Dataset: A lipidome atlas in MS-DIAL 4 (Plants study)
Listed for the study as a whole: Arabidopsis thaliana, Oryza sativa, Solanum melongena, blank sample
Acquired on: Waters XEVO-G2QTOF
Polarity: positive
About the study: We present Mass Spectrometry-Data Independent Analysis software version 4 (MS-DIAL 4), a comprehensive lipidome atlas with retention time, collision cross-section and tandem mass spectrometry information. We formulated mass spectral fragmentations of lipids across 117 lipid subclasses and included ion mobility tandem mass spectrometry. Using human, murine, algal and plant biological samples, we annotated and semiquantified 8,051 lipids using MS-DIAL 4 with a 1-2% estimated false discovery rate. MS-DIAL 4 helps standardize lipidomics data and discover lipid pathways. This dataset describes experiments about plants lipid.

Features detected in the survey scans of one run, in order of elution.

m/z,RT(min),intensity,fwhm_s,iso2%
782.5721,6.86,4.6e2,34,-
642.5784,6.86,3.6e2,8,-
629.6029,6.86,3.3e2,8,-
536.4221,6.86,3.0e2,9,-
892.5348,6.87,1.1e3,7,-
1466.9822,6.87,9.8e2,11,-
895.5580,6.87,7.3e2,11,-
715.4937,6.87,5.4e2,6,-
580.4660,6.87,4.6e2,5,-
809.5582,6.89,6.2e2,8,-
717.4436,6.89,4.1e2,5,-
425.3770,6.90,1.8e3,6,-
894.5407,6.90,1.7e3,9,-
407.3626,6.90,1.1e3,4,-
739.6617,6.90,9.2e2,8,-
730.6851,6.90,8.8e2,4,-
778.5359,6.90,6.0e2,25,-
454.5012,6.90,5.5e2,6,-
635.5923,6.90,5.4e2,8,-
857.5188,6.90,4.5e2,6,-
663.6091,6.92,1.4e3,9,-
654.6111,6.92,1.3e3,7,-
407.3711,6.92,1.2e3,8,-
712.4910,6.92,1.2e3,23,-
690.4997,6.92,8.9e2,13,-
784.5764,6.92,6.7e2,11,-
764.5410,6.92,5.0e2,10,-
205.1966,6.92,4.1e2,8,-
714.5048,6.94,1.4e3,9,-
1034.8160,6.94,1.1e3,8,-
672.6279,6.94,1.1e3,7,-
655.6150,6.94,1.0e3,5,-
191.1802,6.94,7.2e2,11,-
688.4889,6.94,6.8e2,6,-
371.3107,6.94,4.6e2,9,-
554.4377,6.94,4.2e2,9,-
713.6527,6.94,4.1e2,9,-
908.5260,6.94,4.0e2,11,-
703.5964,6.94,3.5e2,9,-
418.2444,6.94,3.1e2,9,-
616.5958,6.96,2.7e3,6,-
722.6913,6.96,2.4e3,6,-
660.6305,6.96,2.3e3,9,-
972.5343,6.96,2.0e3,5,-
696.6512,6.96,1.9e3,9,-
970.5257,6.96,1.8e3,8,-
1230.1615,6.96,1.6e3,6,-
427.3942,6.96,1.2e3,12,-
723.6834,6.96,1.1e3,10,-
277.2200,6.96,8.3e2,7,-
639.6008,6.96,6.8e2,7,-
812.6359,6.96,5.3e2,9,-
697.6311,6.96,4.3e2,9,-
781.5731,6.96,4.0e2,12,-
886.5591,6.96,3.4e2,12,-
886.7490,6.99,2.3e3,8,-
812.6630,6.99,2.1e3,7,-
595.4854,6.99,1.4e3,8,-
579.5127,6.99,1.1e3,6,-
630.5926,6.99,8.1e2,15,-
393.2860,6.99,6.4e2,12,-
666.6371,6.99,3.6e2,11,-
695.4712,6.99,3.2e2,9,-
644.5943,7.02,1.6e3,6,-
648.6263,7.02,1.2e3,6,-
171.1486,7.02,9.7e2,10,-
413.2693,7.02,6.8e2,11,-
943.8057,7.02,6.5e2,7,-
916.8145,7.02,4.9e2,10,-
681.6156,7.02,4.0e2,6,-
428.3810,7.02,3.5e2,12,-
691.5071,7.02,3.3e2,12,-
129.1037,7.03,9.4e2,13,-
747.5970,7.03,8.1e2,3,-
780.6109,7.03,5.0e2,3,-
628.5806,7.05,1.9e3,9,-
912.7666,7.05,1.8e3,6,-
251.1891,7.05,7.6e2,4,-
728.6627,7.05,4.5e2,6,-
199.1757,7.05,4.0e2,4,-
709.6356,7.05,1.7e3,3,-
1010.8583,7.05,1.1e3,9,-
1466.9992,7.05,1.0e3,12,-
914.7717,7.05,6.3e2,4,-
757.5647,7.05,5.2e2,9,-
896.5377,7.05,4.2e2,10,-
997.7877,7.05,2.8e2,4,-
593.5839,7.06,1.7e3,5,-
755.6781,7.06,1.3e3,5,-
913.7529,7.06,1.2e3,11,-
720.6291,7.06,8.6e2,8,-
907.5256,7.06,7.8e2,10,-
697.6239,7.06,7.4e2,4,-
1031.8305,7.06,7.3e2,4,-
876.7051,7.06,7.1e2,4,-
338.3428,7.06,5.3e2,42,-
1016.8313,7.06,4.5e2,3,-
450.3574,7.06,4.4e2,10,-
686.6216,7.06,4.2e2,7,-
638.6266,7.06,3.8e2,3,-
1012.8414,7.06,3.7e2,6,-
874.5758,7.06,3.6e2,3,-
665.6270,7.06,3.0e2,3,-
1032.8366,7.06,1.6e3,4,-
756.6847,7.06,1.4e3,3,-
627.5764,7.06,8.1e2,6,-
847.2895,7.06,7.8e2,3,-
689.6502,7.06,7.1e2,5,-
782.5593,7.06,6.7e2,10,-
1466.0007,7.06,5.9e2,4,-
580.4730,7.06,5.0e2,3,-
1128.9119,7.06,4.2e2,6,-
846.3031,7.06,4.1e2,2,-
125.1063,7.06,3.9e2,48,-
722.6570,7.07,1.9e3,8,-
279.1600,7.07,1.1e3,3,-
1462.9908,7.07,6.8e2,2,-
371.3148,7.07,6.0e2,20,-
594.5789,7.07,4.8e2,5,-
195.1228,7.07,4.1e2,6,-
637.5980,7.07,3.6e2,3,-
610.6145,7.08,1.7e3,8,-
828.6357,7.08,1.0e3,7,-
167.0360,7.08,7.2e2,21,-
580.4537,7.08,6.4e2,16,-
838.6802,7.08,4.6e2,4,-
892.5447,7.08,4.2e2,7,-
908.5267,7.08,3.2e2,14,-
750.6362,7.09,1.9e3,6,-
745.5182,7.09,1.2e3,6,-
1468.0089,7.09,1.1e3,6,-
787.5842,7.09,8.1e2,6,-
114.0923,7.09,6.2e2,17,-
619.6192,7.11,2.8e3,6,-
409.3821,7.11,1.4e3,9,-
690.5117,7.11,8.3e2,11,-
758.5509,7.11,6.5e2,5,-
688.4898,7.11,5.2e2,5,-
907.5395,7.11,4.9e2,16,-
757.5446,7.11,4.6e2,8,-
171.1390,7.11,4.5e2,6,-
581.4677,7.11,3.9e2,7,-
1010.8349,7.12,1.1e3,8,-
717.6226,7.12,8.6e2,6,-
907.5201,7.12,8.4e2,8,-
552.4253,7.12,7.1e2,11,-
569.4352,7.12,3.4e2,11,-
940.7919,7.15,1.4e3,10,-
938.7709,7.15,1.2e3,10,-
652.5654,7.15,1.0e3,6,-
653.5729,7.15,7.4e2,4,-
397.3796,7.15,4.2e2,10,-
746.5031,7.15,3.7e2,8,-
840.6851,7.18,2.8e3,7,-
902.5265,7.18,2.1e3,7,-
1030.8127,7.18,1.5e3,10,-
939.7759,7.18,1.3e3,12,-
784.5632,7.18,1.1e3,8,-
826.6741,7.18,1.1e3,7,-
888.7525,7.18,8.6e2,12,-
895.5407,7.18,6.9e2,15,-
393.2852,7.18,6.8e2,14,-
710.4772,7.18,4.2e2,29,-
217.1933,7.18,3.0e2,9,-
901.5311,7.21,1.5e3,10,-
450.3400,7.21,7.6e2,8,-
784.5472,7.21,6.5e2,17,-
715.5165,7.21,6.0e2,18,-
103.1137,7.21,4.8e2,29,-
765.5991,7.21,3.1e2,9,-
1017.8460,7.23,1.8e3,12,-
543.4868,7.23,1.2e3,10,-
808.6883,7.23,6.8e2,7,-
828.6990,7.23,5.5e2,9,-
806.7390,7.23,5.0e2,15,-
782.6370,7.23,4.3e2,19,-
171.1449,7.26,1.2e3,7,-
714.5010,7.26,9.6e2,18,-
649.6452,7.26,8.3e2,7,-
199.1647,7.26,6.4e2,7,-
251.1852,7.26,5.9e2,18,-
885.5442,7.26,5.7e2,12,-
764.5233,7.26,5.2e2,13,-
338.3465,7.26,4.5e2,15,-
896.5485,7.26,4.5e2,13,-
617.5970,7.28,2.6e3,5,-
679.6070,7.28,9.4e2,9,-
688.4908,7.28,6.8e2,7,-
850.7343,7.28,4.7e2,7,-
894.7373,7.28,4.6e2,11,-
698.6602,7.31,2.0e3,12,-
296.3325,7.31,1.7e3,5,-
650.6460,7.31,1.4e3,8,-
694.6703,7.31,4.7e2,8,-
590.5797,7.31,4.3e2,5,-
703.6147,7.31,4.1e2,8,-
111.1170,7.31,4.1e2,6,-
657.6173,7.31,3.7e2,9,-
614.5851,7.33,1.5e3,6,-
279.1563,7.33,1.4e3,7,-
629.5812,7.33,1.2e3,7,-
667.5579,7.33,1.1e3,7,-
551.4326,7.33,9.3e2,5,-
726.7014,7.33,4.6e2,3,-
553.4400,7.33,3.8e2,5,-
420.3263,7.33,3.4e2,6,-
665.6499,7.35,2.1e3,3,-
449.3389,7.35,7.4e2,40,-
419.3177,7.35,6.4e2,13,-
878.7421,7.35,6.2e2,4,-
691.5088,7.35,6.1e2,2,-
444.4035,7.35,3.5e2,7,-
719.4655,7.35,3.0e2,7,-
862.6133,7.36,2.3e3,5,-
899.7863,7.36,2.9e2,3,-
712.4777,7.36,1.0e3,4,-
628.5924,7.36,9.1e2,3,-
707.6000,7.36,7.9e2,6,-
767.6537,7.36,4.8e2,2,-
568.4320,7.36,4.4e2,2,-
852.7140,7.36,4.3e2,7,-
1019.7856,7.36,3.5e2,4,-
625.6354,7.36,2.7e3,2,-
894.5457,7.36,8.1e2,3,-
637.5532,7.36,7.8e2,3,-
835.6815,7.36,7.1e2,2,-
807.7364,7.36,6.2e2,3,-
651.6516,7.36,5.2e2,4,-
890.0602,7.36,4.7e2,3,-
653.6304,7.36,4.6e2,3,-
812.6501,7.36,4.2e2,1,-
766.6649,7.36,4.0e2,1,-
766.6302,7.36,3.7e2,2,-
757.5620,7.36,3.6e2,3,-
890.5419,7.37,1.1e3,14,-
916.7951,7.37,6.7e2,2,-
465.5231,7.37,5.8e2,2,-
680.6074,7.37,4.1e2,11,-
709.6385,7.37,3.8e2,3,-
198.1603,7.37,3.7e2,3,-
765.5268,7.37,3.0e2,2,-
896.7764,7.37,1.0e3,6,-
129.1022,7.37,8.6e2,46,-
125.1081,7.37,5.5e2,20,-
898.7928,7.37,4.4e2,9,-
715.5031,7.37,4.3e2,2,-
836.6958,7.37,4.0e2,2,-
171.1361,7.37,4.0e2,3,-
728.6807,7.37,3.5e2,3,-
982.2799,7.38,1.7e3,4,-
914.7764,7.38,1.4e3,8,-
928.7965,7.38,5.0e2,3,-
371.3187,7.38,4.8e2,11,-
943.7986,7.38,3.2e2,2,-
710.6433,7.38,2.1e3,4,-
980.2782,7.38,1.7e3,4,-
729.6767,7.38,5.3e2,2,-
619.6474,7.38,3.9e2,2,-
713.4985,7.38,3.1e2,2,-
890.0475,7.39,1.3e3,3,-
778.5416,7.39,4.6e2,5,-
956.6651,7.39,4.5e2,4,-
1039.8841,7.39,1.0e3,12,-
983.2734,7.39,9.8e2,4,-
637.6512,7.39,9.5e2,6,-
171.1501,7.39,9.3e2,7,-
890.5568,7.39,6.6e2,3,-
750.6879,7.39,4.3e2,3,-
766.6558,7.39,4.3e2,3,-
981.2817,7.40,1.7e3,2,-
449.3316,7.40,8.1e2,13,-
915.7748,7.40,7.7e2,2,-
466.5075,7.40,4.9e2,2,-
114.0959,7.40,3.6e2,7,-
407.3653,7.40,3.2e2,5,-
846.6673,7.40,3.1e2,4,-
794.7010,7.40,2.8e3,4,28
944.8278,7.40,9.2e2,6,-
882.7331,7.40,7.5e2,3,-
881.7457,7.40,6.5e2,2,-
425.3790,7.40,5.8e2,3,-
908.5183,7.40,5.8e2,9,-
912.7843,7.40,5.2e2,5,-
1021.8101,7.40,4.4e2,3,-
1156.9452,7.40,3.9e2,3,-
909.7748,7.40,3.1e2,5,-
1059.8935,7.40,2.8e2,3,-
916.7938,7.41,1.1e3,2,-
724.6858,7.41,9.4e2,4,-
871.6810,7.41,7.8e2,5,-
756.5409,7.41,7.4e2,2,-
982.8123,7.41,6.8e2,3,-
984.2840,7.41,5.7e2,3,-
850.7616,7.41,4.7e2,8,-
782.5550,7.41,4.3e2,2,-
760.6858,7.41,4.2e2,3,-
730.7087,7.41,3.2e2,3,-
748.6171,7.41,3.1e2,6,-
149.0259,7.41,1.5e3,10,-
507.5496,7.41,1.4e3,5,-
279.1591,7.41,1.1e3,6,-
690.5071,7.41,1.0e3,17,-
780.5568,7.41,9.8e2,10,-
551.4281,7.41,6.4e2,3,-
1030.8203,7.41,3.9e2,3,-
195.1262,7.41,3.6e2,3,-
745.6604,7.41,3.3e2,3,-
725.6697,7.41,3.1e2,2,-
464.5153,7.42,8.6e2,5,-
1032.8495,7.42,8.3e2,8,38
139.1245,7.42,3.8e2,5,-
752.6795,7.42,3.0e2,13,-
465.5074,7.43,2.0e3,5,-
602.5879,7.43,1.4e3,4,-
907.7496,7.43,1.2e3,8,-
1058.8712,7.43,9.1e2,5,-
167.0365,7.43,6.8e2,6,-
1040.8858,7.43,6.5e2,4,-
684.6517,7.43,5.7e2,8,-
869.7255,7.43,5.2e2,4,-
1039.9074,7.43,4.8e2,8,-
657.6133,7.43,3.8e2,4,-
464.5242,7.44,6.6e2,7,-
1019.8498,7.44,6.4e2,3,-
444.4039,7.44,4.0e2,7,-
724.6962,7.44,3.7e2,4,-
1330.2520,7.45,2.4e3,4,-
228.1971,7.45,9.3e2,8,-
526.5532,7.45,7.0e2,4,-
1384.2999,7.45,6.7e2,4,-
981.8071,7.45,6.2e2,6,-
679.6151,7.45,6.1e2,7,-
850.7715,7.45,5.4e2,13,-
797.6720,7.45,3.3e2,9,-
466.4923,7.45,2.9e2,6,-
700.6581,7.47,2.0e3,6,-
427.3954,7.47,1.9e3,7,-
615.5800,7.47,1.8e3,7,-
701.6636,7.47,1.6e3,5,-
714.5096,7.47,1.2e3,5,-
897.7825,7.47,1.1e3,8,-
756.5514,7.47,7.7e2,7,-
371.3080,7.47,5.1e2,13,-
651.4024,7.47,4.4e2,12,-
944.8066,7.47,3.9e2,13,-
757.5697,7.47,3.1e2,8,-
782.5872,7.47,3.0e2,8,-
1038.8846,7.49,1.5e3,11,-
712.4809,7.49,8.5e2,8,-
757.5553,7.49,7.1e2,21,-
102.0911,7.49,2.8e2,12,-
920.7702,7.51,2.5e3,5,-
1008.8254,7.51,2.0e3,7,-
338.3407,7.51,5.7e2,24,-
640.6008,7.53,1.3e3,6,-
672.6268,7.53,1.3e3,7,-
627.5691,7.53,6.3e2,12,-
540.4561,7.53,5.4e2,7,-
677.6109,7.53,5.4e2,11,-
950.7837,7.53,5.1e2,5,-
114.0918,7.53,4.1e2,12,-
896.5490,7.53,3.0e2,8,-
638.6463,7.56,1.4e3,10,-
758.5619,7.56,8.2e2,7,-
756.5371,7.59,1.1e3,10,-
643.3415,7.59,5.0e2,7,-
393.2870,7.59,4.8e2,14,-
778.5286,7.59,4.6e2,14,-
908.5415,7.59,4.0e2,13,-
685.4771,7.59,4.0e2,17,-
274.2745,7.62,1.9e3,6,-
251.1860,7.62,1.2e3,14,-
994.8473,7.62,8.4e2,8,-
783.6546,7.62,8.0e2,7,-
534.4204,7.62,6.6e2,11,-
782.5573,7.62,5.3e2,11,-
457.3784,7.62,3.9e2,8,-
880.7420,7.63,1.4e3,4,-
1008.8498,7.63,1.2e3,8,-
716.5130,7.63,1.1e3,5,-
449.3366,7.63,8.4e2,31,-
835.7722,7.63,7.4e2,6,-
691.5079,7.63,3.4e2,11,-
156.1375,7.63,2.9e2,11,-
149.0241,7.64,1.5e3,36,-
427.3776,7.64,1.2e3,38,-
690.5172,7.64,6.7e2,15,-
111.1175,7.64,5.6e2,8,-
680.6482,7.64,4.7e2,3,-
596.4839,7.64,3.3e2,9,-
782.6410,7.65,2.2e3,5,-
279.1598,7.65,1.3e3,43,-
620.6175,7.65,9.3e2,3,-
995.8682,7.65,7.9e2,7,-
611.5563,7.65,7.4e2,6,-
896.8064,7.65,5.7e2,5,-
688.4839,7.65,4.9e2,18,-
916.7899,7.66,2.0e3,8,-
714.5020,7.66,1.3e3,30,-
111.0922,7.66,1.1e3,18,-
